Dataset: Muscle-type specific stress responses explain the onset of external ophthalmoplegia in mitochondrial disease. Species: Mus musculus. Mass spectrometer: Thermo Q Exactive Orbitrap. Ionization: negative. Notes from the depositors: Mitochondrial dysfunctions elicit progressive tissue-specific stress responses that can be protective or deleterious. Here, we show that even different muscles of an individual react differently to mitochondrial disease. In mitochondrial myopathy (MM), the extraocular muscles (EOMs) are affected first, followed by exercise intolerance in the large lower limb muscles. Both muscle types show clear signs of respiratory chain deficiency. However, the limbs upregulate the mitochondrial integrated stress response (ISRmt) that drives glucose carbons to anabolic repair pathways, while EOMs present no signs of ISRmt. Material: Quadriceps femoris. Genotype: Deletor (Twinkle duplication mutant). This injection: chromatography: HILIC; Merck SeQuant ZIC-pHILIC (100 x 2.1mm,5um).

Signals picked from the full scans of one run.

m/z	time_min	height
542.993	11.36	1.5e6
157.124	11.36	4.0e5
148.965	11.36	2.9e5
424.966	11.38	9.8e5
231.016	11.38	2.4e5
254.913	11.40	3.9e5
158.925	11.42	1.2e6
135.066	11.42	2.9e5
101.061	11.42	2.9e5
601.139	11.44	1.9e6
684.835	11.44	6.9e5
259.022	11.44	3.4e5
96.995	11.46	9.0e5
140.918	11.46	4.7e5
143.108	11.46	3.5e5
488.877	11.48	3.5e6
699.119	11.48	1.2e6
294.928	11.48	9.2e5
187.001	11.48	6.4e5
178.940	11.48	6.0e5
512.822	11.48	5.1e5
392.905	11.48	4.4e5
115.004	11.50	2.1e6
60.979	11.50	1.9e6
196.951	11.52	1.7e6
586.855	11.52	1.6e6
60.942	11.52	8.3e5
341.109	11.52	4.9e5
174.947	11.52	4.9e5
96.967	11.54	1.2e6
194.937	11.54	8.1e5
230.991	11.56	2.2e6
275.022	11.56	1.0e6
87.009	11.56	7.2e5
194.874	11.56	3.8e5
61.019	11.60	4.2e5
72.993	11.60	3.9e5
115.040	11.60	2.7e5
96.973	11.62	1.2e6
61.006	11.64	8.0e6
